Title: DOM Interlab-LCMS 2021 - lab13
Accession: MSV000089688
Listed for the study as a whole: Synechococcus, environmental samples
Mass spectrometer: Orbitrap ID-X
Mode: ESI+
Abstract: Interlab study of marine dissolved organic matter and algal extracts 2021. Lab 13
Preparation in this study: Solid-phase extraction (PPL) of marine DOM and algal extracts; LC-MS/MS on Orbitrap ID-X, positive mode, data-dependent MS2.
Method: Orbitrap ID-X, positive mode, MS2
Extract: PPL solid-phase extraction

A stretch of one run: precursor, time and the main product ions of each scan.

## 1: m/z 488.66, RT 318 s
- > 70 %: 435.56; 453.59
- 30–70 %: 327.58; 389.51; 407.54; 425.56; 435.60; 453.62; 454.59; 471.62; 488.69; 488.72
- 10–30 %: 243.31; 361.49; 393.51; 417.53; 417.57; 421.53; 436.56; 453.55; 470.66; 488.75

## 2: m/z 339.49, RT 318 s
- > 70 %: 339.53
- 30–70 %: 251.39; 324.49
- ≤ 10 %: 88.13; 175.29; 203.31; 234.34; 252.39; 264.41; 265.42; 280.43; 293.44; 309.45; 322.45; 325.49; 339.49

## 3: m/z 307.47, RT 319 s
- > 70 %: 307.47
- 30–70 %: 248.37; 289.44
- 10–30 %: 247.35; 275.41; 289.40; 307.43; 307.51
- ≤ 10 %: 188.26; 202.29; 220.31; 229.36; 230.31; 233.36; 275.38; 290.43

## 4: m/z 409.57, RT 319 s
- > 70 %: 409.57; 409.60
- 30–70 %: 377.51; 391.54; 392.52
- 10–30 %: 332.44; 349.49; 350.47; 374.50; 375.48; 375.52; 378.49; 392.56; 393.51; 393.55; 409.64

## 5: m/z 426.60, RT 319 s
- > 70 %: 391.53; 409.56; 426.63
- 30–70 %: 345.48; 363.50; 373.50; 391.49; 409.52; 426.56; 426.60
- 10–30 %: 285.36; 327.45; 331.45; 363.47; 373.46; 392.53; 408.54; 408.57; 426.67

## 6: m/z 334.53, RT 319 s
- > 70 %: 334.53
- 10–30 %: 316.50
- ≤ 10 %: 124.24; 173.54; 176.32; 273.32; 288.48; 290.50; 293.44; 303.40; 303.43; 317.43; 317.46; 317.51; 334.46; 334.50; 334.57

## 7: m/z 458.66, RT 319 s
- > 70 %: 405.52; 423.55; 423.58
- 30–70 %: 363.47; 377.50; 395.53; 405.56; 424.55; 441.58; 458.65
- 10–30 %: 317.42; 345.44; 359.50; 373.46; 387.53; 409.52; 423.51; 441.61; 458.68; 458.71

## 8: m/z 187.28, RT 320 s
- > 70 %: 95.18; 123.20
- 30–70 %: 81.15
- 10–30 %: 79.13; 105.17; 141.23; 151.23
- ≤ 10 %: 55.07; 67.12; 93.16; 95.14; 97.16; 101.12; 109.17; 133.20; 169.25; 173.54; 187.28

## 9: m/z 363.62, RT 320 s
- > 70 %: 363.62
- 10–30 %: 363.52; 363.55; 363.59
- ≤ 10 %: 95.18; 105.17; 109.21; 119.20; 173.54; 229.39; 246.43; 264.46; 319.52; 331.46; 346.47; 346.51

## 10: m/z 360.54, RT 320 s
- > 70 %: 360.54
- 10–30 %: 360.57
- ≤ 10 %: 86.18; 144.21; 146.26; 157.29; 176.27; 217.37; 265.33; 279.40; 297.39; 307.42; 325.41; 325.45; 342.51; 343.48; 360.50

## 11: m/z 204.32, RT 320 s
- > 70 %: 123.20; 187.28
- 30–70 %: 81.15; 95.18; 204.34
- 10–30 %: 79.13; 105.17; 141.23; 151.23; 169.25; 204.38
- ≤ 10 %: 55.07; 67.12; 101.12; 137.20; 189.30; 204.27; 204.30

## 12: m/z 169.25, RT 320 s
- > 70 %: 95.18; 123.20
- 30–70 %: 81.15; 95.14; 109.17
- 10–30 %: 67.12; 79.13; 105.17; 128.23; 151.22; 169.25
- ≤ 10 %: 55.07; 55.11; 69.10; 81.11; 85.11; 93.16; 109.21; 111.15; 141.23; 169.22

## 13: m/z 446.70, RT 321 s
- > 70 %: 103.14
- 30–70 %: 89.15; 133.22; 429.66
- 10–30 %: 87.13; 131.20; 147.21; 177.29; 235.35; 411.54; 430.66; 446.66; 446.70
- ≤ 10 %: 175.27; 191.28; 365.48; 383.61; 393.51; 393.54; 411.57; 446.63

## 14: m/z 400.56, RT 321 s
- > 70 %: 365.48; 383.51
- 30–70 %: 301.41; 305.40; 319.43; 337.46; 347.46; 351.46; 365.52; 400.61
- 10–30 %: 231.33; 259.35; 291.41; 323.43; 347.49; 365.45; 400.56

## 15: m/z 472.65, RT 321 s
- > 70 %: 437.58
- 30–70 %: 373.50; 391.53; 405.52; 409.55; 419.55; 419.58; 437.61; 455.61; 472.68
- 10–30 %: 155.19; 359.47; 373.46; 377.50; 401.52; 419.51; 423.55; 437.54; 438.58; 472.65; 472.71
- ≤ 10 %: 423.51; 455.70

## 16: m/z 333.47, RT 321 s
- > 70 %: 333.51
- 30–70 %: 301.45; 316.50; 333.47; 333.55
- 10–30 %: 273.39; 301.42
- ≤ 10 %: 109.17; 136.21; 149.21; 239.33; 276.25; 288.41; 299.41; 301.38; 315.45; 316.43

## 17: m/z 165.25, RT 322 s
- > 70 %: 165.25
- 30–70 %: 91.14; 105.17; 119.20; 121.18; 123.20; 137.23
- 10–30 %: 55.07; 67.12; 79.13; 81.15; 85.11; 93.16; 95.14; 95.18; 109.17; 147.23; 165.22
- ≤ 10 %: 52.04; 67.97; 72.07; 81.11; 88.93; 111.02; 123.17

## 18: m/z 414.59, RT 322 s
- > 70 %: 379.51; 397.54
- 30–70 %: 301.41; 315.43; 333.46; 351.46; 351.49; 361.49; 379.48; 397.51; 414.58
- 10–30 %: 101.16; 319.40; 319.43; 333.43; 347.42; 347.46; 365.45; 414.64

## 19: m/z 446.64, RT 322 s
- > 70 %: 89.15; 103.14
- 30–70 %: 133.22; 429.66; 446.66
- 10–30 %: 87.13; 131.20; 147.21; 173.55; 177.29; 347.49; 351.46; 365.48; 383.51; 393.51; 393.54; 411.54; 411.57; 446.63; 446.70
- ≤ 10 %: 430.66

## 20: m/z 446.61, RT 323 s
- > 70 %: 103.14
- 30–70 %: 87.13; 89.15; 133.22; 393.51; 411.54; 411.57; 429.66; 446.63; 446.66
- 10–30 %: 177.29; 333.43; 351.46; 365.48; 375.52; 383.51; 393.54; 429.56; 429.60; 430.66; 446.70
- ≤ 10 %: 319.40

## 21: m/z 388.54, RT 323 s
- > 70 %: 388.60
- 30–70 %: 353.47; 371.41; 388.63
- 10–30 %: 293.39; 307.42; 325.45; 326.34; 335.44; 335.48; 353.44; 353.51; 371.50; 388.57
- ≤ 10 %: 247.34; 275.36; 289.39; 311.42; 339.44; 372.41; 388.45

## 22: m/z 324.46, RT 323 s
- > 70 %: 262.40; 280.43; 291.41; 308.42; 308.45; 309.44
- 30–70 %: 99.08; 161.26; 203.31; 220.31; 231.33; 233.27; 248.34; 263.39; 266.37; 266.40; 294.39; 309.40

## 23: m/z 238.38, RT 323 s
- > 70 %: 238.38
- 30–70 %: 178.30; 206.32; 238.34; 238.42
- 10–30 %: 59.11; 121.18; 164.23; 178.26; 179.25; 220.31; 220.35; 238.45
- ≤ 10 %: 55.07; 69.10; 123.20; 192.29; 197.31; 206.25; 220.28; 238.29

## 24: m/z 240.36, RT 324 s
- > 70 %: 240.43
- 30–70 %: 222.33; 240.32; 240.36
- 10–30 %: 138.19; 166.21; 180.28; 194.31; 208.27; 208.30; 240.40; 240.41
- ≤ 10 %: 69.10; 70.13; 93.16; 96.18; 107.19; 146.85; 162.25; 181.23; 240.38

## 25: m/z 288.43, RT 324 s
- > 70 %: 288.48
- 30–70 %: 214.36; 288.45
- 10–30 %: 173.54; 193.28; 235.33; 253.36; 256.42; 257.38; 271.39; 288.41; 288.43
- ≤ 10 %: 127.16; 157.21; 165.27; 207.31; 225.34; 288.52

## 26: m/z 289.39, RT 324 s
- > 70 %: 289.44
- 30–70 %: 257.38; 289.41
- 10–30 %: 242.34; 243.35; 289.48
- ≤ 10 %: 99.14; 107.19; 111.15; 127.20; 135.21; 154.24; 169.22; 169.25; 171.31; 239.35; 271.38; 272.33

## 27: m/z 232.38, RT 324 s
- > 70 %: 114.20
- 30–70 %: 69.14; 146.26
- 10–30 %: 129.22; 200.33; 214.36; 232.38; 232.40
- ≤ 10 %: 69.10; 79.13; 87.13; 87.17; 96.18; 97.16; 173.55; 232.33; 232.36

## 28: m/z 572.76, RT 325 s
- > 70 %: 144.21
- 30–70 %: 150.20; 173.54; 182.26; 210.28; 269.38; 513.73; 514.73; 541.75
- 10–30 %: 84.13; 86.18; 170.29; 227.33; 255.35; 287.41; 353.49; 430.61; 481.67; 482.67; 493.62; 493.66; 503.65; 521.65; 521.68; 521.72; 538.69; 539.67; 539.71; 542.76
- ≤ 10 %: 116.19; 127.16; 461.57; 503.69; 507.65; 556.71; 557.74

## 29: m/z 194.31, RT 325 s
- > 70 %: 153.24; 194.31
- 30–70 %: 107.19; 194.38
- 10–30 %: 79.13; 135.18; 135.21; 176.32; 194.27; 194.29; 194.35
- ≤ 10 %: 93.10; 112.08; 122.05; 146.85; 146.86; 148.04; 149.21; 166.25; 166.29; 173.55; 176.25; 176.28; 194.24

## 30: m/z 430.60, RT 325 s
- > 70 %: 395.53
- 30–70 %: 331.45; 335.44; 349.47; 363.47; 367.50; 377.50; 413.55; 430.65
- 10–30 %: 317.42; 359.47; 377.46; 381.50; 395.49; 395.56; 413.52; 430.59; 430.62

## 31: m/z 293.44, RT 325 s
- > 70 %: 293.44
- 30–70 %: 124.20
- 10–30 %: 122.18; 248.37; 293.48
- ≤ 10 %: 133.16; 163.27; 165.25; 187.30; 201.23; 230.35; 247.39; 261.38; 262.37; 275.41; 276.40; 293.40; 293.52

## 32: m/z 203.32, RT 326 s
- > 70 %: 203.32
- 10–30 %: 146.23; 175.30; 188.28
- ≤ 10 %: 55.07; 55.11; 70.05; 76.10; 102.04; 121.16; 146.84; 146.85; 147.24; 157.26; 159.25; 160.26; 161.23; 162.26; 203.26; 203.28; 203.34; 203.36; 203.36

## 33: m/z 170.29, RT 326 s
- > 70 %: 55.11
- 30–70 %: 79.13; 83.17; 97.20; 107.19; 124.24; 125.22; 170.29
- 10–30 %: 55.07; 57.13; 67.12; 81.15; 86.15; 93.16; 135.21; 142.26; 153.24
- ≤ 10 %: 69.10

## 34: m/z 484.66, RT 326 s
- > 70 %: 451.61
- 30–70 %: 173.54; 387.53; 405.52; 405.56; 415.55; 423.55; 433.54; 433.58; 451.57; 452.61
- 10–30 %: 373.46; 401.48; 419.51; 433.62; 451.53; 451.64; 452.57; 469.57; 469.60; 469.64

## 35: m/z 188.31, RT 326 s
- > 70 %: 170.29
- 30–70 %: 55.11; 97.20; 107.19; 125.22
- 10–30 %: 79.13; 83.17; 114.20; 124.24; 135.21; 142.26; 153.24
- ≤ 10 %: 55.07; 57.13; 67.12; 69.10; 81.15; 152.26

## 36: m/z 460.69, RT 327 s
- > 70 %: 103.14
- 10–30 %: 87.13; 89.15; 133.22; 147.21; 397.60; 425.57; 443.65; 460.69
- ≤ 10 %: 103.18; 191.28; 235.35; 379.51; 389.51; 393.51; 397.54; 407.50; 407.54; 407.57; 443.59; 444.66; 460.66; 460.73

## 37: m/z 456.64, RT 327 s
- > 70 %: 403.54; 421.57
- 30–70 %: 375.52; 393.54; 421.53; 439.60; 456.64; 456.68
- 10–30 %: 343.42; 343.46; 357.49; 361.49; 389.47; 389.51; 393.51; 407.50; 421.60; 422.57; 439.56; 440.59

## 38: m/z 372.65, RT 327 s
- > 70 %: 372.65
- 30–70 %: 117.17; 242.42
- 10–30 %: 89.15; 114.20; 146.26; 259.46; 291.41; 337.46; 355.49; 355.61; 372.59
- ≤ 10 %: 227.40; 309.44; 319.43; 355.55; 372.62

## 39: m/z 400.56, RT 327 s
- > 70 %: 367.50
- 30–70 %: 89.15; 289.39; 321.41; 321.45; 339.44; 339.48; 349.47; 367.47; 385.49; 385.53
- 10–30 %: 261.37; 289.36; 303.42; 307.42; 331.45; 335.41; 349.44; 353.44

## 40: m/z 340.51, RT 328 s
- > 70 %: 88.13; 103.14; 340.51
- 30–70 %: 89.15; 203.31; 340.55
- 10–30 %: 80.13; 87.13; 133.22; 175.29; 208.33; 250.38; 280.43; 322.45; 322.48; 340.49; 340.59
